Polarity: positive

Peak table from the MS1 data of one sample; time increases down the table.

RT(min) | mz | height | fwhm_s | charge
10.93 | 141.923 | 3.1e1 | 8 | -
10.93 | 154.990 | 3.6e1 | 9 | -
10.98 | 200.195 | 3.1e1 | 5 | -
11.00 | 154.988 | 4.1e1 | 7 | -
11.01 | 141.959 | 6.1e1 | 19 | -
11.03 | 158.001 | 9.1e1 | 29 | -
11.04 | 171.983 | 3.7e1 | 5 | -
11.05 | 153.949 | 5.8e1 | 9 | -
11.06 | 101.069 | 3.4e1 | 29 | -
11.06 | 143.920 | 3.3e1 | 12 | -
11.07 | 130.964 | 5.9e1 | 37 | -
11.14 | 130.007 | 6.6e1 | 56 | -
11.15 | 153.950 | 5.7e1 | 10 | -
11.19 | 186.954 | 6.7e1 | 18 | -
11.19 | 139.987 | 4.9e1 | 59 | -
11.19 | 128.952 | 4.2e1 | 17 | -
11.20 | 141.955 | 5.0e1 | 4 | -
11.20 | 141.920 | 4.0e1 | 26 | -
11.20 | 182.952 | 3.5e1 | 5 | -
11.21 | 151.949 | 7.2e1 | 45 | -
11.23 | 111.519 | 3.2e1 | 30 | -
11.26 | 139.923 | 3.9e1 | 50 | -
11.26 | 180.949 | 3.4e1 | 12 | -
11.26 | 154.990 | 3.3e1 | 9 | -
11.27 | 335.273 | 3.0e1 | 3 | -
11.29 | 171.984 | 3.7e1 | 8 | -
11.34 | 184.982 | 3.6e1 | 9 | -
11.37 | 115.966 | 3.1e1 | 5 | -
11.38 | 151.950 | 6.6e1 | 10 | -
11.38 | 153.952 | 5.5e1 | 7 | -
11.38 | 141.958 | 5.5e1 | 34 | -
11.39 | 184.986 | 3.9e1 | 10 | -
11.40 | 186.960 | 6.6e1 | 5 | -
11.41 | 335.273 | 3.0e1 | 10 | -
11.42 | 121.958 | 4.9e1 | 71 | -
11.43 | 158.001 | 8.5e1 | 45 | -
11.43 | 190.978 | 3.4e1 | 21 | -
11.44 | 180.955 | 3.5e1 | 6 | -
11.45 | 128.949 | 4.3e1 | 13 | -
11.48 | 180.950 | 3.1e1 | 23 | -
11.48 | 153.948 | 5.3e1 | 7 | -
11.49 | 139.923 | 4.1e1 | 15 | -
11.50 | 186.957 | 5.2e1 | 3 | -
11.53 | 141.923 | 3.4e1 | 4 | -
11.58 | 186.959 | 5.7e1 | 6 | -
11.58 | 110.017 | 6.0e1 | 358 | -
11.61 | 139.924 | 4.7e1 | 10 | -
11.62 | 171.982 | 3.3e1 | 8 | -
11.63 | 130.965 | 4.8e1 | 6 | -
11.63 | 190.975 | 3.5e1 | 13 | -
11.67 | 153.951 | 6.1e1 | 3 | -
11.69 | 529.410 | 3.4e1 | 9 | -
11.70 | 153.947 | 5.3e1 | 3 | -
11.71 | 130.963 | 4.7e1 | 38 | -
11.71 | 171.986 | 3.8e1 | 7 | -
11.73 | 182.956 | 4.8e1 | 3 | -
11.73 | 180.949 | 3.5e1 | 10 | -
11.74 | 498.389 | 3.6e1 | 3 | -
11.75 | 186.962 | 6.9e1 | 3 | -
11.77 | 335.274 | 6.1e1 | 10 | -
11.77 | 401.280 | 3.8e1 | 10 | -
11.77 | 379.303 | 3.5e1 | 4 | -
11.80 | 186.954 | 4.8e1 | 5 | -
11.80 | 423.320 | 3.1e1 | 10 | -
11.80 | 171.982 | 3.2e1 | 2 | -
11.83 | 484.375 | 1.1e2 | 10 | -
11.84 | 182.950 | 3.7e1 | 4 | -
11.85 | 139.923 | 4.3e1 | 9 | -
11.86 | 498.392 | 4.3e1 | 7 | -
11.86 | 454.367 | 4.9e1 | 10 | -
11.88 | 366.318 | 4.1e1 | 6 | -
11.88 | 154.981 | 3.4e1 | 3 | -
11.90 | 484.380 | 9.6e1 | 7 | -
11.90 | 379.300 | 5.1e1 | 8 | -
11.92 | 190.972 | 3.8e1 | 3 | -
11.93 | 401.273 | 3.7e1 | 4 | -
11.94 | 335.272 | 6.1e1 | 10 | -
11.94 | 498.388 | 4.3e1 | 2 | -
11.94 | 616.452 | 4.2e1 | 12 | -
11.95 | 184.981 | 5.5e1 | 12 | -
11.96 | 186.959 | 6.2e1 | 10 | -
11.96 | 485.375 | 3.3e1 | 4 | -
11.97 | 542.418 | 4.5e1 | 10 | -
11.97 | 143.961 | 3.2e1 | 13 | -
11.98 | 139.924 | 5.3e1 | 9 | -
11.99 | 366.312 | 4.5e1 | 15 | -
11.99 | 141.921 | 4.1e1 | 15 | -
11.99 | 128.950 | 3.8e1 | 40 | -
11.99 | 401.278 | 3.7e1 | 9 | -
12.00 | 186.964 | 7.5e1 | 5 | -
12.00 | 154.983 | 4.0e1 | 8 | -
12.01 | 190.979 | 3.2e1 | 15 | -
12.02 | 410.337 | 4.2e1 | 5 | -
12.04 | 528.404 | 9.4e1 | 27 | 1
12.06 | 121.958 | 5.4e1 | 30 | -
12.07 | 141.924 | 4.6e1 | 7 | -
12.07 | 485.382 | 3.5e1 | 4 | -
12.08 | 396.324 | 5.9e1 | 24 | -
12.10 | 335.277 | 7.1e1 | 10 | -
12.10 | 112.516 | 3.0e1 | 31 | -
12.11 | 542.425 | 4.4e1 | 3 | -
12.12 | 139.926 | 4.5e1 | 3 | -
12.12 | 423.326 | 4.4e1 | 13 | -
12.12 | 573.439 | 3.2e1 | 9 | -
12.13 | 186.961 | 6.0e1 | 3 | -
12.14 | 380.316 | 3.3e1 | 5 | -
12.14 | 123.957 | 3.1e1 | 5 | -
12.15 | 366.319 | 3.7e1 | 6 | -
12.16 | 542.416 | 4.8e1 | 6 | -
12.16 | 424.339 | 3.1e1 | 5 | -
12.18 | 141.956 | 5.0e1 | 19 | -
12.19 | 396.325 | 5.9e1 | 7 | -
12.19 | 441.357 | 3.1e1 | 12 | -
12.20 | 379.300 | 5.6e1 | 17 | -
12.20 | 366.313 | 4.6e1 | 17 | -
12.21 | 180.951 | 3.9e1 | 34 | -
12.23 | 141.919 | 4.1e1 | 9 | -
12.23 | 445.309 | 3.8e1 | 13 | -
12.24 | 184.983 | 5.2e1 | 22 | -
12.24 | 186.965 | 5.2e1 | 5 | 1
12.24 | 467.353 | 3.5e1 | 12 | -
12.24 | 441.349 | 3.3e1 | 5 | -
12.24 | 600.465 | 3.1e1 | 7 | -
12.25 | 454.366 | 7.6e1 | 31 | -
12.26 | 616.450 | 3.9e1 | 5 | -
12.27 | 572.431 | 7.0e1 | 6 | -
12.28 | 498.390 | 5.4e1 | 15 | 1
12.29 | 379.304 | 4.7e1 | 3 | -
12.29 | 511.380 | 3.0e1 | 6 | -
12.30 | 542.414 | 3.8e1 | 7 | -
12.30 | 121.958 | 5.0e1 | 23 | -
12.30 | 171.982 | 3.1e1 | 4 | -
12.31 | 528.402 | 1.2e2 | 18 | 1
12.31 | 396.330 | 6.6e1 | 15 | -
12.32 | 484.376 | 1.4e2 | 23 | 1
12.33 | 440.352 | 1.3e2 | 42 | 1
12.33 | 125.960 | 3.3e1 | 5 | -
12.34 | 423.324 | 5.7e1 | 11 | -
12.35 | 424.349 | 3.0e1 | 12 | -
12.36 | 130.960 | 3.9e1 | 8 | -
12.37 | 379.296 | 6.2e1 | 9 | -
12.37 | 410.342 | 6.1e1 | 29 | -
12.38 | 454.363 | 7.1e1 | 17 | -
12.38 | 184.985 | 5.3e1 | 7 | -
12.39 | 335.273 | 6.5e1 | 25 | -
12.39 | 366.319 | 4.3e1 | 5 | -
12.39 | 143.959 | 3.6e1 | 13 | -
12.39 | 380.330 | 3.1e1 | 4 | -
12.40 | 130.007 | 5.2e1 | 30 | -
12.42 | 130.963 | 3.4e1 | 9 | -
12.43 | 171.984 | 3.5e1 | 4 | -
12.44 | 182.953 | 6.2e1 | 3 | -
12.44 | 115.964 | 4.1e1 | 48 | -
12.45 | 158.001 | 7.5e1 | 69 | -
12.45 | 125.958 | 3.1e1 | 6 | -
12.46 | 572.429 | 4.5e1 | 19 | 1
12.47 | 186.950 | 3.1e1 | 5 | -
12.48 | 141.922 | 3.9e1 | 4 | -
12.48 | 279.157 | 3.2e1 | 4 | -
12.50 | 600.468 | 3.8e1 | 4 | -
12.51 | 484.377 | 7.1e1 | 34 | -
12.51 | 130.961 | 3.8e1 | 48 | -
12.52 | 141.957 | 4.1e1 | 3 | -
12.52 | 454.366 | 4.1e1 | 7 | -
12.52 | 396.336 | 3.6e1 | 10 | -
12.56 | 182.952 | 4.8e1 | 4 | -
12.56 | 113.016 | 3.0e1 | 15 | -
12.57 | 130.007 | 5.6e1 | 33 | -
12.57 | 190.977 | 3.6e1 | 21 | -
12.57 | 171.981 | 3.9e1 | 9 | -
12.58 | 279.157 | 3.5e1 | 4 | -
12.60 | 600.457 | 3.9e1 | 25 | -
12.62 | 121.956 | 4.5e1 | 5 | -
12.62 | 542.417 | 3.0e1 | 5 | -
12.64 | 512.404 | 4.8e1 | 27 | -
12.65 | 335.274 | 3.3e1 | 8 | -
12.65 | 366.313 | 3.0e1 | 7 | -
12.66 | 180.950 | 4.2e1 | 7 | -
12.66 | 190.975 | 3.5e1 | 7 | -
12.68 | 101.069 | 4.0e1 | 50 | -
12.68 | 468.374 | 3.7e1 | 12 | -
12.68 | 140.990 | 3.0e1 | 5 | -
12.68 | 410.346 | 4.2e1 | 9 | -
12.69 | 125.956 | 3.3e1 | 12 | -
12.70 | 141.957 | 3.6e1 | 12 | -
12.70 | 485.381 | 3.1e1 | 12 | -
12.73 | 190.978 | 3.7e1 | 4 | -
12.74 | 556.434 | 4.5e1 | 28 | -
12.74 | 180.953 | 3.8e1 | 8 | -
12.76 | 454.366 | 3.4e1 | 6 | -
12.77 | 468.383 | 3.8e1 | 10 | -
12.77 | 424.350 | 3.4e1 | 6 | -
12.79 | 468.377 | 5.3e1 | 10 | -
12.80 | 121.958 | 5.3e1 | 87 | -
12.80 | 410.340 | 3.6e1 | 2 | -
12.80 | 125.959 | 3.6e1 | 12 | -
12.81 | 141.983 | 3.3e1 | 10 | -
12.83 | 149.022 | 1.2e2 | 36 | -
12.83 | 180.949 | 3.7e1 | 5 | -
12.84 | 396.334 | 4.2e1 | 4 | -
12.84 | 143.959 | 4.7e1 | 24 | -
12.84 | 410.346 | 4.1e1 | 3 | -
12.84 | 143.919 | 3.5e1 | 23 | -
12.86 | 512.409 | 5.0e1 | 15 | -
12.87 | 158.961 | 5.8e1 | 12 | -
12.87 | 140.995 | 4.1e1 | 11 | -
12.87 | 279.153 | 3.3e1 | 6 | -
12.88 | 184.983 | 7.8e1 | 42 | -
12.89 | 468.382 | 4.4e1 | 17 | 1
12.89 | 424.353 | 3.3e1 | 5 | -
12.90 | 379.302 | 3.4e1 | 22 | -
12.90 | 130.963 | 3.3e1 | 10 | -
12.90 | 223.989 | 3.2e1 | 6 | -
12.92 | 186.983 | 3.4e1 | 4 | -
12.95 | 180.951 | 4.5e1 | 8 | -
12.95 | 408.357 | 3.7e1 | 8 | -
12.95 | 171.984 | 3.5e1 | 15 | -
12.95 | 335.273 | 3.4e1 | 8 | -
12.98 | 512.404 | 4.7e1 | 10 | -
13.00 | 141.983 | 3.9e1 | 14 | -
13.01 | 182.955 | 8.2e1 | 4 | -
13.01 | 410.346 | 5.0e1 | 10 | -
13.01 | 180.953 | 4.1e1 | 4 | -
13.02 | 103.505 | 8.3e1 | 242 | -
13.02 | 528.405 | 4.7e1 | 25 | -
13.04 | 484.382 | 6.2e1 | 7 | -
13.04 | 556.433 | 4.2e1 | 6 | 1
13.04 | 123.955 | 3.4e1 | 37 | -
13.05 | 468.372 | 4.7e1 | 6 | -
13.06 | 512.396 | 4.8e1 | 14 | -
13.06 | 223.989 | 3.3e1 | 7 | -
13.06 | 380.323 | 3.1e1 | 9 | -
13.09 | 408.350 | 3.3e1 | 16 | -
13.10 | 190.977 | 4.6e1 | 19 | -
13.10 | 113.964 | 3.4e1 | 13 | -
13.11 | 158.963 | 5.6e1 | 29 | -
13.12 | 528.400 | 4.7e1 | 4 | -
13.12 | 140.993 | 4.2e1 | 13 | -
13.12 | 572.430 | 3.1e1 | 9 | -
13.12 | 614.477 | 3.9e1 | 16 | -
13.13 | 141.983 | 4.5e1 | 11 | -
13.14 | 141.921 | 5.5e1 | 61 | -
13.14 | 454.369 | 3.4e1 | 15 | -
13.16 | 139.924 | 6.1e1 | 76 | -
13.17 | 223.985 | 3.7e1 | 8 | -
13.17 | 658.509 | 3.2e1 | 5 | -
13.18 | 556.424 | 3.2e1 | 3 | -
13.19 | 171.983 | 3.4e1 | 18 | -
13.20 | 484.375 | 5.9e1 | 8 | -
13.20 | 158.003 | 5.5e1 | 7 | -
13.20 | 410.350 | 4.8e1 | 5 | -
13.20 | 149.020 | 3.8e1 | 5 | -
13.21 | 396.332 | 4.1e1 | 4 | -
13.21 | 112.516 | 3.4e1 | 50 | -
13.22 | 570.453 | 3.2e1 | 3 | -
13.25 | 151.949 | 9.3e1 | 112 | -
13.25 | 125.959 | 3.8e1 | 17 | -
13.26 | 468.378 | 4.0e1 | 4 | -
13.26 | 143.917 | 3.2e1 | 14 | -
13.28 | 184.982 | 8.9e1 | 18 | -
13.28 | 526.428 | 3.8e1 | 4 | -
13.28 | 130.008 | 3.2e1 | 13 | -
13.28 | 158.001 | 5.6e1 | 16 | -
13.30 | 396.339 | 5.2e1 | 39 | -
13.31 | 182.958 | 8.4e1 | 11 | -
13.31 | 180.953 | 4.4e1 | 14 | -
13.31 | 454.376 | 3.3e1 | 4 | -
13.32 | 570.453 | 4.6e1 | 4 | -
13.32 | 572.426 | 4.1e1 | 6 | -
13.32 | 468.371 | 3.9e1 | 3 | -
13.32 | 746.560 | 3.6e1 | 6 | -
13.34 | 410.351 | 4.4e1 | 4 | -
13.34 | 614.478 | 4.4e1 | 13 | -
13.37 | 526.419 | 5.0e1 | 9 | -
13.37 | 180.949 | 3.8e1 | 13 | -
13.38 | 658.504 | 4.1e1 | 10 | -
13.38 | 174.958 | 3.9e1 | 21 | -
13.39 | 165.982 | 3.6e1 | 15 | -
13.39 | 112.516 | 4.2e1 | 13 | -
13.39 | 335.276 | 3.4e1 | 10 | -
13.39 | 156.989 | 3.0e1 | 7 | -
13.41 | 184.984 | 8.2e1 | 4 | -
13.41 | 512.406 | 3.6e1 | 9 | -
13.44 | 171.986 | 3.0e1 | 5 | -
13.45 | 423.336 | 3.0e1 | 6 | -
13.45 | 184.980 | 8.6e1 | 2 | -
13.45 | 438.372 | 3.7e1 | 4 | -
13.45 | 401.277 | 3.3e1 | 6 | -
13.45 | 408.354 | 3.1e1 | 14 | -
13.47 | 158.001 | 5.1e1 | 32 | -
13.47 | 186.978 | 4.6e1 | 3 | -
13.47 | 658.494 | 3.5e1 | 5 | -
13.47 | 790.571 | 3.2e1 | 9 | -
13.47 | 130.961 | 3.1e1 | 10 | -
13.50 | 440.349 | 5.0e1 | 7 | -
13.50 | 438.380 | 3.8e1 | 5 | -
13.50 | 379.302 | 3.2e1 | 7 | -
13.51 | 658.508 | 4.9e1 | 3 | -
13.51 | 468.373 | 3.6e1 | 4 | -
13.53 | 556.431 | 3.6e1 | 8 | -
13.55 | 141.920 | 4.6e1 | 11 | -
13.55 | 380.329 | 3.0e1 | 7 | -
13.56 | 482.404 | 3.6e1 | 4 | -
13.58 | 335.278 | 3.1e1 | 5 | -
13.59 | 104.504 | 5.9e1 | 135 | -
13.59 | 528.408 | 5.5e1 | 19 | -
13.59 | 424.381 | 5.1e1 | 5 | -
13.59 | 498.389 | 3.7e1 | 6 | -
13.60 | 746.546 | 5.1e1 | 3 | -
13.60 | 512.399 | 3.7e1 | 7 | -
13.61 | 440.353 | 6.2e1 | 7 | -
13.61 | 141.980 | 5.4e1 | 4 | -
13.66 | 186.977 | 6.0e1 | 6 | -
13.66 | 424.366 | 5.9e1 | 11 | -
13.66 | 174.958 | 3.8e1 | 6 | -
13.66 | 171.982 | 3.3e1 | 7 | -
13.66 | 102.127 | 3.2e1 | 20 | -
13.66 | 408.353 | 3.0e1 | 3 | -
13.66 | 791.580 | 3.0e1 | 11 | -
13.66 | 182.956 | 8.7e1 | 26 | 1
13.67 | 434.373 | 3.2e1 | 9 | -
13.68 | 436.387 | 4.2e1 | 7 | -
13.69 | 403.221 | 5.6e1 | 4 | -
13.69 | 396.334 | 3.8e1 | 6 | -
13.70 | 190.977 | 4.2e1 | 19 | -
13.70 | 165.985 | 3.4e1 | 22 | -
13.72 | 151.950 | 1.0e2 | 26 | -
13.72 | 158.962 | 4.3e1 | 13 | -
13.72 | 329.156 | 3.8e1 | 7 | -
13.72 | 421.346 | 3.2e1 | 4 | -
13.72 | 335.269 | 3.8e1 | 5 | -
13.73 | 482.394 | 5.6e1 | 7 | -
13.73 | 422.367 | 4.6e1 | 8 | -
13.74 | 143.959 | 6.1e1 | 30 | -
13.74 | 422.362 | 3.7e1 | 9 | -
13.74 | 542.422 | 3.6e1 | 5 | -
13.74 | 401.284 | 3.2e1 | 13 | -
13.74 | 145.954 | 3.0e1 | 6 | -
13.75 | 484.379 | 6.6e1 | 32 | -
13.75 | 512.409 | 4.6e1 | 12 | -
13.75 | 703.529 | 3.7e1 | 14 | -
13.75 | 171.985 | 3.0e1 | 6 | -
13.76 | 141.922 | 5.4e1 | 10 | -
13.77 | 468.380 | 4.7e1 | 6 | -
13.77 | 791.579 | 4.1e1 | 11 | -
13.77 | 411.363 | 3.2e1 | 4 | -
13.77 | 410.357 | 5.8e1 | 8 | -
13.77 | 556.437 | 4.0e1 | 7 | -
13.77 | 659.507 | 3.9e1 | 6 | -
13.79 | 513.433 | 3.2e1 | 4 | -
13.80 | 512.410 | 4.5e1 | 4 | -
13.81 | 143.957 | 6.3e1 | 2 | -
13.81 | 180.948 | 5.0e1 | 4 | -
13.81 | 452.399 | 4.0e1 | 6 | -
13.81 | 165.982 | 3.2e1 | 4 | -
13.82 | 174.959 | 3.5e1 | 3 | -
13.82 | 154.973 | 3.2e1 | 4 | -
13.82 | 600.466 | 3.2e1 | 11 | -
13.83 | 878.648 | 3.5e1 | 6 | -
13.83 | 484.386 | 6.3e1 | 5 | -
13.83 | 528.406 | 6.1e1 | 20 | -
13.83 | 426.397 | 3.1e1 | 7 | -
13.84 | 141.922 | 5.4e1 | 75 | -
13.85 | 424.368 | 6.7e1 | 11 | -
13.85 | 659.500 | 5.3e1 | 3 | -
13.85 | 180.953 | 4.8e1 | 13 | -
13.85 | 615.479 | 4.6e1 | 11 | -
13.85 | 190.978 | 4.3e1 | 5 | -
13.85 | 454.380 | 3.8e1 | 7 | -
13.85 | 423.349 | 3.5e1 | 5 | -
13.86 | 104.506 | 4.8e1 | 4 | -
13.86 | 529.422 | 3.4e1 | 4 | -
13.88 | 834.613 | 6.8e1 | 13 | -
13.88 | 527.434 | 3.2e1 | 7 | -
13.88 | 143.921 | 3.4e1 | 8 | -
13.88 | 448.383 | 3.1e1 | 4 | -
13.90 | 410.354 | 6.9e1 | 6 | -
13.90 | 450.398 | 3.9e1 | 5 | -
13.90 | 542.419 | 3.7e1 | 6 | -
13.91 | 498.390 | 4.3e1 | 6 | -
13.91 | 464.413 | 3.6e1 | 9 | -
13.92 | 526.431 | 9.9e1 | 5 | -
13.93 | 556.439 | 4.6e1 | 8 | -
13.94 | 791.587 | 3.6e1 | 4 | -
13.94 | 584.467 | 3.1e1 | 8 | -
13.94 | 747.550 | 4.2e1 | 5 | -
13.94 | 165.989 | 3.3e1 | 6 | -
13.94 | 672.517 | 2.9e1 | 14 | -
13.95 | 149.952 | 1.5e2 | 327 | -
13.95 | 141.982 | 6.1e1 | 19 | -
13.95 | 703.528 | 4.4e1 | 10 | -
13.95 | 529.428 | 3.9e1 | 8 | -
13.96 | 280.260 | 4.9e1 | 16 | -
13.96 | 192.972 | 3.0e1 | 6 | -
13.97 | 790.579 | 7.8e1 | 29 | -
13.97 | 144.981 | 3.5e1 | 14 | -
13.98 | 746.556 | 9.6e1 | 26 | 1
13.98 | 527.416 | 3.6e1 | 7 | -
13.98 | 243.882 | 3.1e1 | 14 | -
13.99 | 190.979 | 4.0e1 | 11 | -
